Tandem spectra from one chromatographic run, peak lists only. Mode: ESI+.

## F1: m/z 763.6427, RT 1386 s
	324.2459	18.5
	325.2513	4.9
	393.3165	100.0
	394.3201	23.2
	395.3171	4.7

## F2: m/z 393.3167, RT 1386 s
	123.1174	2.9
	124.1122	13.0
	136.0524	8.8
	138.0501	2.3
	323.2384	3.9
	324.2467	100.0
	325.2512	27.1
	326.2469	4.8
	368.3535	7.3
	393.3174	59.7

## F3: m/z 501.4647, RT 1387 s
	226.9515	3.0
	499.4488	16.1
	501.4648	100.0

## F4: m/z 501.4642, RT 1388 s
	90.9771	2.2
	158.9645	3.2
	226.9517	4.2
	499.4487	16.3
	501.4641	100.0

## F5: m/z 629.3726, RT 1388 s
	559.4345	14.6
	560.4362	7.9
	627.5327	4.5
	629.3732	100.0

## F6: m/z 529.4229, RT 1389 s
	529.4235	100.0
	529.4608	13.2

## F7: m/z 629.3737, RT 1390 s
	90.9764	3.3
	559.4330	20.2
	560.4362	14.7
	561.4396	3.1
	627.5324	2.8
	629.3729	100.0

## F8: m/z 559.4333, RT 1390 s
	124.0878	4.5
	293.1263	8.5
	557.4897	51.2
	559.4331	100.0

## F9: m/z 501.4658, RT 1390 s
	90.9768	3.7
	226.9522	5.6
	499.4490	15.4
	501.4648	100.0

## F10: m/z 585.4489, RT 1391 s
	585.4489	100.0

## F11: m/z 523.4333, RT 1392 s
	267.1939	100.0
	268.1971	14.8
	523.4343	32.9

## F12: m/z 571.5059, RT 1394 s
	389.2071	8.9
	569.4896	13.8
	571.5056	100.0

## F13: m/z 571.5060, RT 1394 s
	389.2087	3.4
	569.4885	9.3
	571.5048	100.0

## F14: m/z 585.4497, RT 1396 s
	357.2391	3.6
	585.4485	100.0

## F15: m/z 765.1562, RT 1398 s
	765.1564	100.0

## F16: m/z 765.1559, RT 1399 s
	765.1564	100.0

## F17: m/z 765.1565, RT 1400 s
	357.0710	0.7
	765.1570	100.0

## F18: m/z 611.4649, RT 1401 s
	611.4647	100.0

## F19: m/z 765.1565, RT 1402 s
	207.0325	0.8
	223.0657	0.8
	356.0708	0.9
	765.1563	100.0

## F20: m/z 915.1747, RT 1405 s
	433.2382	4.3
	463.2128	4.1
	479.2445	5.9
	492.2517	7.0
	537.2485	5.6
	551.2647	22.5
	552.2692	8.9
	639.2803	11.7
	640.2836	4.1
	915.1725	100.0

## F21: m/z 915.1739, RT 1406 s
	433.2381	2.3
	478.2329	2.4
	479.2429	4.0
	491.2429	2.5
	492.2532	3.9
	537.2498	4.9
	551.2642	15.2
	552.2697	5.6
	639.2811	6.4
	915.1725	100.0

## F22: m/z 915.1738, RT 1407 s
	463.2142	4.7
	479.2436	6.1
	492.2525	5.9
	493.2580	4.7
	537.2505	6.7
	551.2646	27.2
	552.2711	9.3
	639.2825	9.3
	640.2853	4.3
	915.1742	100.0

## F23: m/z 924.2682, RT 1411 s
	73.0469	71.1
	207.0323	34.3
	265.0213	21.1
	266.9991	39.0
	281.0511	45.8
	341.0184	28.4
	355.0702	100.0
	356.0707	33.7
	371.1013	45.1
	429.0888	35.7

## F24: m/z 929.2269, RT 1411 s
	73.0469	1.1
	226.9517	0.5
	281.0508	0.6
	355.0716	0.7
	356.0711	0.7
	357.0683	0.7
	371.1004	0.5
	929.2240	100.0

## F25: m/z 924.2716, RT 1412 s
	73.0468	82.3
	207.0326	38.5
	225.0432	22.9
	266.9996	40.9
	281.0511	47.1
	299.0620	25.1
	355.0700	100.0
	356.0708	34.8
	371.1019	54.5
	429.0882	41.6

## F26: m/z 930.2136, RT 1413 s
	929.2249	98.8
	930.2255	100.0

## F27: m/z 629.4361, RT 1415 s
	90.9764	14.5
	561.4490	100.0
	562.4523	35.9
	563.4525	5.5
	627.5331	11.0

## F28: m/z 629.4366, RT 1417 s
	90.9767	12.5
	561.4482	100.0
	562.4508	38.8
	563.4520	6.9
	627.5310	6.4

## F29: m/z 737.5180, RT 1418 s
	495.2932	6.2
	561.4499	4.0
	737.5173	100.0

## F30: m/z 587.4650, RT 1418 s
	585.4487	7.0
	585.5218	18.1
	587.4658	100.0

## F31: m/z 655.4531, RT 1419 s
	90.9765	16.7
	587.4644	100.0
	587.5501	5.8
	588.4681	37.3
	589.4698	6.7

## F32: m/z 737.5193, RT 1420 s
	735.4861	5.3
	737.5173	100.0

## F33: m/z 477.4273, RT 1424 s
	477.4274	100.0

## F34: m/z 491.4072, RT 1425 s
	491.4070	100.0

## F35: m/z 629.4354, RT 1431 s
	90.9762	12.3
	561.4485	100.0
	562.4518	37.4
	563.4553	9.0
	627.5320	4.3

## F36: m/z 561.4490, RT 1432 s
	333.2392	3.4
	561.4484	100.0

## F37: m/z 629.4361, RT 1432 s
	90.9767	12.4
	561.4480	100.0
	562.4517	35.9
	563.4550	5.9
	627.5300	3.1

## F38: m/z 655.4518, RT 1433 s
	90.9767	8.8
	587.4637	100.0
	588.4676	35.0
	589.4706	7.3

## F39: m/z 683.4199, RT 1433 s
	613.4787	1.4
	683.4191	100.0

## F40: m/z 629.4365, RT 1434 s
	90.9770	14.7
	561.4490	100.0
	562.4514	37.8
	563.4548	7.5
	627.5337	2.6

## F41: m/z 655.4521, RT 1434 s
	90.9769	7.3
	587.4646	100.0
	588.4674	39.1
	589.4699	6.9

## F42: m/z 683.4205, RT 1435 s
	613.4778	0.6
	683.4198	100.0

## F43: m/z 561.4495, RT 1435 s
	559.5065	4.9
	561.4489	100.0

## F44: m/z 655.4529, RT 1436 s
	90.9767	11.3
	587.4642	100.0
	588.4682	38.9
	589.4715	6.6

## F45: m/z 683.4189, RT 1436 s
	613.4797	0.6
	683.4202	100.0

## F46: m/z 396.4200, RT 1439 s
	130.1593	3.3
	396.4201	100.0

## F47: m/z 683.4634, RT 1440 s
	595.3746	53.5
	596.3780	18.5
	597.3813	4.9
	613.4809	9.7
	614.4826	8.8
	621.4267	15.4
	622.4301	6.5
	636.4503	100.0
	637.4535	39.7
	638.4568	8.8

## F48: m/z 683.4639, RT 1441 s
	432.2994	5.2
	595.3750	61.8
	596.3774	21.6
	597.3807	6.2
	613.4795	9.3
	621.4268	17.7
	622.4299	9.4
	636.4503	100.0
	637.4531	47.9
	638.4567	8.9

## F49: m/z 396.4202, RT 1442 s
	396.4199	100.0

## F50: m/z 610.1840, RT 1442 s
	73.0467	51.9
	147.0659	15.6
	221.0846	33.3
	239.0952	12.2
	266.9996	15.3
	281.0513	20.0
	299.0626	12.2
	355.0704	100.0
	356.0710	30.2
	357.0694	16.7

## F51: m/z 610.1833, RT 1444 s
	73.0467	50.5
	147.0661	14.7
	221.0844	32.6
	239.0956	12.5
	266.9987	26.9
	281.0518	23.5
	299.0623	11.0
	355.0699	100.0
	356.0705	30.7
	357.0686	16.6

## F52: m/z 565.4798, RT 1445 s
	90.9768	23.8
	119.0855	8.9
	158.9640	6.1
	226.9519	100.0
	227.9569	5.1
	281.2087	68.2
	282.2125	7.0
	444.3748	6.1
	565.4796	57.1

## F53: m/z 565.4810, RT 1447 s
	90.9770	32.8
	158.9639	9.9
	226.9516	100.0
	227.9546	6.5
	281.2091	60.9
	282.2127	11.9
	362.9269	6.6
	563.4997	5.3
	565.4792	48.5

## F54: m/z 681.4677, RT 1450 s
	90.9771	6.4
	595.3755	5.0
	613.4800	100.0
	614.4840	40.9
	615.4888	10.1
	636.4532	17.0
	637.4560	5.0

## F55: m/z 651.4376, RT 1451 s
	523.2814	2.0
	537.2968	1.9
	538.3052	1.9
	649.4467	1.9
	651.4380	100.0

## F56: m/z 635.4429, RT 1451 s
	226.9516	7.8
	243.1350	4.2
	359.2188	3.1
	430.2839	5.5
	431.2865	2.2
	579.3803	12.5
	580.3837	4.5
	605.3947	10.1
	606.3998	4.3
	635.4431	100.0

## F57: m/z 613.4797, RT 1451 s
	136.0522	3.8
	611.5360	5.5
	613.4797	100.0

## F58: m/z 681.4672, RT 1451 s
	90.9767	6.5
	595.3754	8.4
	596.3796	5.1
	613.4808	100.0
	614.4839	39.8
	615.4879	8.0
	636.4518	29.8
	637.4547	7.8

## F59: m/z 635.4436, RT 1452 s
	226.9518	5.0
	228.1120	2.3
	243.1359	4.7
	359.2195	2.4
	430.2845	7.1
	579.3801	12.7
	580.3837	5.5
	605.3956	12.6
	606.4004	5.6
	635.4425	100.0

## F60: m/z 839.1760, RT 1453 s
	90.9767	9.6
	158.9642	2.8
	226.1586	2.5
	226.9516	6.8
	362.9274	6.4
	430.9131	4.9
	839.1744	100.0

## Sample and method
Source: Pseudo-nitzschia multistriata
Instrument: Bruker Daltonics maXis series
Study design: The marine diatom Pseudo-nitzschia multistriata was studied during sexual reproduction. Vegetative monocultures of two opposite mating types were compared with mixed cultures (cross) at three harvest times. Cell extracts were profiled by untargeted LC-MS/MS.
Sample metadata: material: cell pellet endo-metabolites; medium: artificial sea water
Study: MetaboLights MTBLS1714 - GNPS A metabolomics exploration of the sexual phase in the marine diatom Pseudo-nitzschia multistriata
